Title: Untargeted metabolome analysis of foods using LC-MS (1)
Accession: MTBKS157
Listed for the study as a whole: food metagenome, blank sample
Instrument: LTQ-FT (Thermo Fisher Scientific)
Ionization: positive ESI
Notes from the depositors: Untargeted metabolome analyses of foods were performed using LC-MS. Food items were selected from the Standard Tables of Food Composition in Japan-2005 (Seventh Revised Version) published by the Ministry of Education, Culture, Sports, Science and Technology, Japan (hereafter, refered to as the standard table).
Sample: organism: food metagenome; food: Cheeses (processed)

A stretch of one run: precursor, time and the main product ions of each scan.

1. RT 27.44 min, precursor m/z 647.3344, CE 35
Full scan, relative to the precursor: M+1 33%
411.239 [17];
412.264 [8];
429.162 [16];
430.280 [19];
448.236 [31];
449.204 [15];
498.318 [22];
499.323 [19];
516.241 [47];
517.306 [29];
611.411 [14];
612.378 [22];
629.371 [90];
630.388 [100]

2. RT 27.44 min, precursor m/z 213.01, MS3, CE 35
185.035 [100]

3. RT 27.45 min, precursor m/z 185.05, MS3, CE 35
72.136 [16];
85.968 [100];
100.045 [9];
105.142 [10];
156.506 [19]

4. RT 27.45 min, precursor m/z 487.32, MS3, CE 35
184.049 [6];
191.207 [8];
197.951 [10];
208.245 [10];
209.171 [40];
225.251 [34];
226.094 [67];
243.178 [100];
245.125 [65];
340.318 [8];
383.526 [5];
452.465 [4];
469.648 [10];
470.416 [47]

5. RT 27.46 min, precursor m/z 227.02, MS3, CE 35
199.098 [100]

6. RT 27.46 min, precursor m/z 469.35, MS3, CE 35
198.205 [4];
208.959 [8];
225.370 [13];
226.039 [14];
226.979 [17];
243.251 [100];
341.287 [33];
356.301 [5];
451.308 [20];
452.306 [48]

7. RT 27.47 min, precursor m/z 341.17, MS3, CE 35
198.962 [17];
226.983 [100];
256.343 [5];
296.019 [12]

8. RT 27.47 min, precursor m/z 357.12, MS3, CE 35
132.042 [28];
226.081 [26];
294.221 [16];
311.033 [14];
321.818 [20];
339.124 [80];
340.128 [100]

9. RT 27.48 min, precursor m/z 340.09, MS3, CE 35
294.295 [40];
312.058 [15];
322.015 [100]

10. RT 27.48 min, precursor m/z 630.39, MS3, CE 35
266.993 [8];
329.330 [9];
394.192 [9];
414.330 [10];
430.372 [44];
431.263 [62];
480.237 [16];
481.410 [19];
499.422 [17];
586.344 [16];
594.446 [9];
595.270 [25];
612.374 [100];
613.475 [39]

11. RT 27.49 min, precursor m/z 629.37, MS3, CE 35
266.199 [11];
347.334 [9];
411.238 [11];
412.303 [6];
413.282 [10];
430.294 [100];
480.262 [23];
481.278 [11];
498.290 [20];
585.491 [11];
593.386 [8];
594.450 [20];
611.372 [82];
612.456 [47]

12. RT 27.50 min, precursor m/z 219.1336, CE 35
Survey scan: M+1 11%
131.936 [41];
173.060 [77];
201.129 [100]

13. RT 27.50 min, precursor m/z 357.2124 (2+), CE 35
199.045 [15];
227.024 [30];
487.323 [100];
488.396 [10];
600.351 [11]

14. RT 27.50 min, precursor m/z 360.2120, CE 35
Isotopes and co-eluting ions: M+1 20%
147.932 [6];
185.088 [15];
213.032 [100]

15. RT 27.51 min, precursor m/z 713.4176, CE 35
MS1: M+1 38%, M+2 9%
209.177 [9];
225.924 [24];
227.014 [13];
243.143 [85];
341.116 [63];
367.391 [12];
373.388 [13];
451.242 [14];
452.389 [23];
469.244 [100];
487.331 [17];
566.395 [17];
678.491 [9];
696.307 [56]

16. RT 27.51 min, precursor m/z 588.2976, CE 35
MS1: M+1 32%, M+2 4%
285.161 [5];
343.265 [5];
366.165 [5];
384.149 [50];
402.144 [100];
456.267 [8]

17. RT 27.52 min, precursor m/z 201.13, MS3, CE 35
155.023 [6];
172.329 [8];
173.111 [100]

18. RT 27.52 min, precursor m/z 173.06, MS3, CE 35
86.019 [56];
86.970 [100];
116.912 [7];
128.004 [63];
143.085 [5];
156.078 [6]

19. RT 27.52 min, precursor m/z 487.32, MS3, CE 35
184.097 [6];
198.116 [8];
208.143 [12];
209.179 [42];
225.328 [48];
226.158 [84];
243.169 [100];
245.218 [89];
373.393 [5];
452.261 [6];
470.281 [93]

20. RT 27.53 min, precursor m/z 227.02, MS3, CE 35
199.083 [100]

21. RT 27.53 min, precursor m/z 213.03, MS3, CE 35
185.059 [100]

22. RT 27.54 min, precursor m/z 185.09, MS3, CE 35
71.878 [5];
85.978 [100];
99.871 [5];
156.781 [13]

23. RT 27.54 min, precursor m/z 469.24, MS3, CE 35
209.245 [15];
225.121 [9];
226.099 [17];
227.109 [15];
243.222 [100];
340.634 [9];
341.286 [71];
356.475 [13];
367.487 [6];
434.238 [6];
451.421 [50];
452.315 [99];
466.647 [4]

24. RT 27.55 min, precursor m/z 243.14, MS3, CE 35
128.965 [7];
208.899 [9];
225.184 [57];
226.100 [100]

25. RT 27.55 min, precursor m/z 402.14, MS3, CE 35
285.105 [6];
366.257 [11];
374.195 [9];
384.120 [100]

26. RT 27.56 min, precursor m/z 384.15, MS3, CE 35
267.116 [9];
285.191 [100];
338.189 [17];
339.264 [8];
356.251 [30];
366.208 [82];
367.361 [5]

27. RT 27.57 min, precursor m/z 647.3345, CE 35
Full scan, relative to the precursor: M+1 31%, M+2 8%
230.166 [4];
347.077 [5];
411.180 [12];
429.240 [15];
430.414 [7];
448.299 [29];
481.298 [5];
498.314 [20];
499.294 [5];
516.347 [45];
611.321 [14];
612.312 [8];
629.388 [100];
630.406 [10]

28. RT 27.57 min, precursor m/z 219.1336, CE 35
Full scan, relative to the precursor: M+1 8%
132.034 [40];
173.044 [77];
200.997 [100]

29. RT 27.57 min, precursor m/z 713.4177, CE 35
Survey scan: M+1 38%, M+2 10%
225.264 [11];
226.137 [21];
243.108 [48];
341.244 [44];
356.114 [11];
367.281 [12];
373.320 [7];
451.377 [16];
452.371 [35];
469.355 [100];
487.324 [16];
566.396 [11];
695.415 [19];
696.550 [32]

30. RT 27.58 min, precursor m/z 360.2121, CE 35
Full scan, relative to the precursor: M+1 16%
148.011 [7];
185.035 [14];
213.004 [100]
